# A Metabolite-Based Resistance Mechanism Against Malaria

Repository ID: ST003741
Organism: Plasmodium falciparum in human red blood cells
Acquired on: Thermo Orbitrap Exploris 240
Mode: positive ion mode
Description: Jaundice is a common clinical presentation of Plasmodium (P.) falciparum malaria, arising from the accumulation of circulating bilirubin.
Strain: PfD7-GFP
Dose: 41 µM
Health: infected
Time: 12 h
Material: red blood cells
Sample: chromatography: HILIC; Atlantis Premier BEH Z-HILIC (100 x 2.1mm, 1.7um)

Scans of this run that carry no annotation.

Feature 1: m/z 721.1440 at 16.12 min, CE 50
	654.351 : 100

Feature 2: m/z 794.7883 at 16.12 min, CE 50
	84.081 : 69
	86.096 : 39
	110.071 : 100
	148.180 : 34
	153.121 : 39
	466.473 : 37

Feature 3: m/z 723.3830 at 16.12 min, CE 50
	405.744 : 68
	417.327 : 58
	464.792 : 76
	499.444 : 71
	525.208 : 89
	554.379 : 83
	564.138 : 77
	571.669 : 65
	713.357 : 100
	718.870 : 75

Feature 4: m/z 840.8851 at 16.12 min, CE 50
	467.191 : 39
	553.310 : 52
	637.331 : 35
	654.357 : 96
	749.441 : 43
	767.438 : 100
	768.442 : 35
	772.427 : 31
	813.422 : 38
	820.490 : 38

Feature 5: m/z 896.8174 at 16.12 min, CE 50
	896.833 : 100
	950.529 : 67
	1054.598 : 72
	2511.100 : 88

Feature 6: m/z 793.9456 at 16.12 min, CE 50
	110.071 : 100
	292.082 : 62
	338.676 : 67
	343.101 : 75
	455.177 : 66

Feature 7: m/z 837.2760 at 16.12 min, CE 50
	94.096 : 21
	110.071 : 100
	120.081 : 23
	697.377 : 21

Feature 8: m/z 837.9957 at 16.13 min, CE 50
	1326.217 : 81
	4074.696 : 100

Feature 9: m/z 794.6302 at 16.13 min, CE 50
	733.094 : 100

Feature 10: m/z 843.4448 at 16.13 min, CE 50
	553.310 : 63
	593.330 : 48
	621.815 : 37
	637.327 : 44
	654.360 : 100
	707.352 : 42
	749.450 : 44
	767.441 : 85
	832.414 : 45

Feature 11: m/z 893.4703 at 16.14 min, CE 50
	444.263 : 37
	553.311 : 37
	554.294 : 36
	583.214 : 40
	654.359 : 100
	767.433 : 91
	772.427 : 42
	779.268 : 38
	795.410 : 51
	866.506 : 70

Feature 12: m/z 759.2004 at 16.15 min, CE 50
	549.648 : 58
	654.353 : 89
	759.206 : 100

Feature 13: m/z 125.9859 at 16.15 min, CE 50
	46.976 : 49
	65.054 : 48
	84.960 : 66
	89.951 : 48
	108.044 : 100

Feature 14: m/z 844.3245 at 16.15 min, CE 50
	456.113 : 33
	553.312 : 58
	654.360 : 73
	656.368 : 37
	719.671 : 35
	724.913 : 37
	767.448 : 100
	769.454 : 40

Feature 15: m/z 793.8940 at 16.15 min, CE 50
	110.071 : 100
	128.008 : 49
	131.169 : 59
	245.253 : 58
	252.035 : 58
	487.066 : 59

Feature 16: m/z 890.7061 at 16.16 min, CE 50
	467.189 : 32
	553.310 : 43
	637.328 : 30
	654.356 : 88
	655.362 : 37
	749.442 : 41
	767.439 : 100
	768.453 : 40
	820.481 : 36
	866.510 : 33

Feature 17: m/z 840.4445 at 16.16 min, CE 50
	477.246 : 56
	654.358 : 100
	656.366 : 51
	693.397 : 60
	749.436 : 63
	767.452 : 88
	772.430 : 61
	795.422 : 47
	813.428 : 60
	820.478 : 48

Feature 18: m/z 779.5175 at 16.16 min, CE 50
	876.468 : 93
	890.685 : 100
	1112.641 : 99

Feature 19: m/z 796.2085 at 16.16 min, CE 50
	654.353 : 95
	679.853 : 87
	767.450 : 100

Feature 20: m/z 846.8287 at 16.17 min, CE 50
	553.311 : 60
	767.450 : 100
	844.280 : 64

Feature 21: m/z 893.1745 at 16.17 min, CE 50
	400.162 : 46
	553.305 : 55
	637.332 : 49
	654.356 : 93
	713.374 : 46
	767.440 : 100
	772.422 : 65
	820.466 : 46
	863.013 : 45
	884.967 : 45

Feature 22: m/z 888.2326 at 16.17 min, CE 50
	94.106 : 21
	110.071 : 100
	120.081 : 45
	129.103 : 31

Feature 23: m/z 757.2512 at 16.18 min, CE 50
	467.186 : 50
	524.237 : 30
	538.224 : 26
	553.311 : 43
	621.342 : 34
	637.336 : 39
	654.352 : 100
	655.360 : 31
	658.382 : 26
	693.388 : 26

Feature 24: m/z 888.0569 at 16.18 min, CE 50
	434.729 : 100

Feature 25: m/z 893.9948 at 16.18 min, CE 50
	400.163 : 54
	538.230 : 48
	751.394 : 55
	767.447 : 100

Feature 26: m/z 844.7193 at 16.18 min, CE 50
	467.186 : 58
	620.840 : 84
	654.361 : 78
	723.390 : 88
	842.346 : 100

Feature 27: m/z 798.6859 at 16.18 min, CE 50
	553.322 : 50
	654.359 : 80
	767.445 : 87
	795.427 : 100

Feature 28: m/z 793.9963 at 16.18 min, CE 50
	84.080 : 54
	84.833 : 40
	97.669 : 42
	103.026 : 40
	109.446 : 37
	109.579 : 38
	110.071 : 100
	181.633 : 49
	288.636 : 38
	376.497 : 38

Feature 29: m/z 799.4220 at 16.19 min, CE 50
	467.188 : 89
	637.342 : 63
	653.354 : 72
	654.351 : 99
	767.430 : 97
	799.423 : 100

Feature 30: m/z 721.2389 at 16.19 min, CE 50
	718.709 : 100

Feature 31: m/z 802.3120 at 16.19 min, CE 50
	538.216 : 100

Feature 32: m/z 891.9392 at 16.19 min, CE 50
	654.361 : 70
	767.452 : 100
	796.376 : 66
	866.520 : 59
	891.932 : 65

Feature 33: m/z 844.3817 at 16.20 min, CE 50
	423.203 : 47
	553.315 : 59
	654.355 : 100
	767.440 : 91
	784.929 : 56
	806.111 : 53

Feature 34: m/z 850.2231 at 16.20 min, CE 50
	767.453 : 100

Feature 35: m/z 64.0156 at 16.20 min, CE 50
	41.473 : 87
	43.518 : 88
	49.590 : 94
	49.666 : 85
	51.007 : 85
	53.631 : 87
	56.797 : 100
	58.024 : 92
	58.733 : 85
	61.251 : 93

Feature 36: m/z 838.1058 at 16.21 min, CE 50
	452.986 : 100

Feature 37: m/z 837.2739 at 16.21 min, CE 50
	110.071 : 100
	120.081 : 27
	129.102 : 47
	415.046 : 23

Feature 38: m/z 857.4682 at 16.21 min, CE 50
	464.279 : 67
	485.413 : 76
	492.156 : 76
	525.787 : 66
	605.640 : 68
	666.367 : 75
	677.601 : 85
	710.681 : 71
	803.287 : 83
	846.791 : 100

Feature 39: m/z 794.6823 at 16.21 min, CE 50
	1109.652 : 67
	1915.447 : 79
	3971.048 : 100

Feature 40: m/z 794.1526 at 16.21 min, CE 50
	84.081 : 84
	86.096 : 41
	110.072 : 100
	248.011 : 36
	340.145 : 37
	348.228 : 37

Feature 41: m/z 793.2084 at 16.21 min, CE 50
	84.081 : 86
	86.319 : 89
	142.168 : 90
	147.127 : 99
	269.542 : 100

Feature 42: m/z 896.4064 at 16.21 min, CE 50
	466.292 : 56
	553.300 : 64
	650.480 : 62
	654.361 : 100
	767.438 : 82

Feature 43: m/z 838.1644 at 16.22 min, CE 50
	110.072 : 100
	120.081 : 73
	251.915 : 38
	460.310 : 39
	610.541 : 36

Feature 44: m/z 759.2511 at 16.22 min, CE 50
	454.960 : 68
	553.315 : 100
	587.929 : 89
	654.353 : 89

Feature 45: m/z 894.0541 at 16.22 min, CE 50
	647.742 : 40
	654.359 : 63
	741.383 : 36
	749.445 : 37
	767.449 : 100
	768.450 : 53

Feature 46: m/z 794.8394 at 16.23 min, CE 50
	84.080 : 50
	86.097 : 51
	110.072 : 100
	118.847 : 37
	120.081 : 45
	490.723 : 45
	727.946 : 43

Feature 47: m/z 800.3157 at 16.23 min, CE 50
	466.265 : 100

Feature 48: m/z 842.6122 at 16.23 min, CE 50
	654.358 : 100
	767.446 : 89
	769.440 : 50
	813.408 : 57
	840.169 : 74

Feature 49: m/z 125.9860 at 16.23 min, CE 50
	83.912 : 67
	84.960 : 62
	108.044 : 100

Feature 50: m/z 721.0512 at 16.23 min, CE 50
	718.395 : 100
	719.142 : 91

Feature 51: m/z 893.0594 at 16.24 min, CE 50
	459.244 : 38
	497.217 : 36
	513.921 : 35
	518.643 : 34
	538.222 : 35
	553.312 : 44
	654.357 : 87
	726.390 : 40
	749.438 : 43
	767.448 : 100

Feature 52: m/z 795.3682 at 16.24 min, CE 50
	84.081 : 47
	110.072 : 100
	138.895 : 44
	554.601 : 50
	585.077 : 49

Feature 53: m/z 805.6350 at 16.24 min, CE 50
	476.014 : 99
	654.361 : 100

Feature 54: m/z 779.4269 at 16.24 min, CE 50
	411.638 : 92
	564.003 : 100
	657.206 : 83

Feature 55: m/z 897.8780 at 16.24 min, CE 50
	400.162 : 85
	400.391 : 88
	405.154 : 94
	605.251 : 97
	654.356 : 100
	668.862 : 88

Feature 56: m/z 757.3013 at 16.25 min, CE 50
	467.190 : 38
	553.308 : 44
	612.371 : 31
	621.346 : 32
	636.849 : 33
	637.340 : 32
	654.362 : 100
	655.356 : 48
	656.372 : 38
	749.427 : 33

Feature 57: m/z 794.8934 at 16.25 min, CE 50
	110.071 : 100
	193.639 : 47
	228.417 : 52
	335.927 : 40

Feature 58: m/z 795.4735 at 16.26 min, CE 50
	84.044 : 40
	84.081 : 100
	86.096 : 40
	94.130 : 31
	98.072 : 34
	110.071 : 96
	352.165 : 32
	400.837 : 33

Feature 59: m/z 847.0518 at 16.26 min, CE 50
	446.643 : 97
	629.216 : 100

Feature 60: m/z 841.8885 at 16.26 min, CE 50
	466.277 : 37
	467.191 : 44
	553.311 : 52
	637.334 : 35
	654.356 : 96
	655.361 : 43
	726.377 : 34
	750.436 : 33
	767.442 : 100
	768.450 : 52

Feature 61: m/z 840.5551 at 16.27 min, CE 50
	453.215 : 24
	467.192 : 36
	553.308 : 39
	636.848 : 36
	637.341 : 35
	654.360 : 100
	726.385 : 34
	767.436 : 85
	795.425 : 31
	838.628 : 29

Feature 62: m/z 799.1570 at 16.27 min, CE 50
	467.187 : 46
	524.260 : 56
	553.314 : 77
	654.357 : 74
	767.453 : 100

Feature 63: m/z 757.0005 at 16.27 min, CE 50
	467.189 : 50
	595.318 : 41
	654.354 : 100
	693.379 : 53
	749.448 : 53
	755.250 : 50

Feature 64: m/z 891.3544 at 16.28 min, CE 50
	467.189 : 42
	524.243 : 40
	553.309 : 53
	637.336 : 47
	654.356 : 99
	655.361 : 49
	767.441 : 100
	768.445 : 59
	772.415 : 37
	866.510 : 48

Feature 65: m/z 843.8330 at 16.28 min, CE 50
	463.269 : 32
	467.183 : 37
	522.531 : 30
	538.222 : 33
	553.308 : 33
	654.361 : 100
	726.398 : 36
	767.441 : 79
	772.427 : 48
	820.487 : 36

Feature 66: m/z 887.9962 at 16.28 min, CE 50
	110.071 : 100
	120.081 : 39
	129.102 : 36
	228.420 : 27

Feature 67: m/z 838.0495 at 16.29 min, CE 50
	91.079 : 27
	110.071 : 100
	120.080 : 38
	128.076 : 33
	259.135 : 26

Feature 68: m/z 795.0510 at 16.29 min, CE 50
	84.453 : 58
	86.096 : 69
	98.634 : 56
	110.071 : 100
	112.610 : 54
	228.435 : 72
	292.892 : 64

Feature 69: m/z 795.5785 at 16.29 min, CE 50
	84.081 : 61
	86.096 : 35
	110.071 : 100
	120.081 : 52
	129.103 : 32
	300.921 : 28
	373.749 : 32

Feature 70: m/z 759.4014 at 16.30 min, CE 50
	412.620 : 71
	639.944 : 93
	654.356 : 100
	678.369 : 69

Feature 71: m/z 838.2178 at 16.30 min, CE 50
	103.936 : 40
	110.071 : 100
	129.102 : 46
	173.878 : 49
	632.650 : 45
	694.255 : 43

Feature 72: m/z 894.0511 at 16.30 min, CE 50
	417.891 : 38
	497.210 : 45
	654.365 : 65
	655.368 : 48
	763.200 : 44
	767.444 : 100

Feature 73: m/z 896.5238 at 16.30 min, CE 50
	485.293 : 40
	637.337 : 43
	654.357 : 48
	767.434 : 100

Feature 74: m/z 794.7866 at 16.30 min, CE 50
	83.259 : 49
	84.081 : 74
	94.255 : 84
	94.782 : 55
	110.072 : 99
	143.253 : 57
	159.851 : 62
	228.429 : 100

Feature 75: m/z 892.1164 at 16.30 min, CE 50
	467.188 : 37
	544.969 : 38
	637.332 : 42
	654.365 : 59
	767.447 : 100

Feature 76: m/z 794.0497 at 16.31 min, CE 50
	110.062 : 65
	110.071 : 100
	139.036 : 75
	228.023 : 64
	347.860 : 70
	695.768 : 71

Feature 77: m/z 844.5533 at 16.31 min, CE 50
	654.357 : 100
	767.451 : 58
	793.383 : 40
	804.431 : 40

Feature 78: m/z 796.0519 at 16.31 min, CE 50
	447.595 : 81
	764.246 : 100

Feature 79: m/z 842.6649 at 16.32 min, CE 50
	439.708 : 42
	553.319 : 47
	654.355 : 100
	655.372 : 44
	767.439 : 59

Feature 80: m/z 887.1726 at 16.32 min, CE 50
	94.343 : 17
	110.071 : 100
	120.081 : 57
	129.102 : 35
	165.315 : 14
	182.505 : 13

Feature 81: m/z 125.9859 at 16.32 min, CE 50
	55.851 : 41
	66.373 : 46
	75.502 : 46
	84.960 : 100
	94.616 : 44
	108.045 : 71

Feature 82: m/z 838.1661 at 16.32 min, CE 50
	110.071 : 100
	120.081 : 34
	129.103 : 35
	398.987 : 38

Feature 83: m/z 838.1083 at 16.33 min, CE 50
	110.071 : 100
	120.081 : 56
	232.953 : 48
	646.757 : 51

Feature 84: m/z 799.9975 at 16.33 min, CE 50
	553.308 : 61
	559.323 : 56
	654.367 : 71
	767.439 : 100

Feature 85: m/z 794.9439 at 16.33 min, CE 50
	84.081 : 82
	94.231 : 55
	110.071 : 100
	120.081 : 66
	255.676 : 66

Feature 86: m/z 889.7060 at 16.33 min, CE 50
	525.166 : 64
	563.281 : 63
	654.360 : 100
	767.445 : 95

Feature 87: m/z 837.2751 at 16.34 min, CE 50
	110.071 : 100
	120.081 : 33
	129.103 : 35
	235.465 : 24
	398.608 : 26

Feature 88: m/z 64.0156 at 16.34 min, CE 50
	41.837 : 82
	43.938 : 86
	44.048 : 86
	48.238 : 87
	48.826 : 100
	51.569 : 85
	54.762 : 81
	55.979 : 86
	56.844 : 84
	58.560 : 90

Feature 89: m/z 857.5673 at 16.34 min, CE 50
	810.818 : 100

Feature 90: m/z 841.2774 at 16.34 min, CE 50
	467.183 : 43
	538.227 : 24
	553.313 : 39
	637.328 : 27
	654.358 : 97
	655.363 : 32
	749.442 : 25
	767.439 : 100
	768.447 : 42
	772.927 : 30

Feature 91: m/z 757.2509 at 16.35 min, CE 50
	467.187 : 28
	524.244 : 29
	538.227 : 34
	553.309 : 49
	554.301 : 22
	573.311 : 27
	654.359 : 100
	655.365 : 56
	656.370 : 26
	749.440 : 25

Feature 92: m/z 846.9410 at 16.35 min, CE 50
	654.363 : 83
	655.352 : 51
	734.922 : 63
	767.432 : 100

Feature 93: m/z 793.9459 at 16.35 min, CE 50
	86.097 : 43
	91.403 : 47
	101.847 : 41
	110.071 : 100
	164.903 : 45
	228.430 : 73

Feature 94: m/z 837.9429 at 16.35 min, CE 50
	110.071 : 100
	173.910 : 32

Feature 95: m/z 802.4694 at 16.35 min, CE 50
	721.348 : 100

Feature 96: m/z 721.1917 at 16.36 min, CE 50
	553.301 : 100
	693.394 : 80
	718.337 : 79

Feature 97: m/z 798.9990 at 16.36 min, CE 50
	482.639 : 39
	524.242 : 71
	593.337 : 49
	654.358 : 100
	676.365 : 48
	782.431 : 49

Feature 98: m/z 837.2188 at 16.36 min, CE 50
	110.071 : 100
	129.103 : 43
	217.811 : 20
	318.109 : 22
	375.396 : 20
	519.816 : 23
	527.005 : 22

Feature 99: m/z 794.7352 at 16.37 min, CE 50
	84.081 : 62
	86.097 : 93
	110.071 : 100
	120.081 : 64

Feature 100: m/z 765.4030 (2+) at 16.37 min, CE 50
	166.061 : 68
	185.165 : 80
	218.057 : 71
	773.919 : 67
	1061.253 : 67
	1501.349 : 100
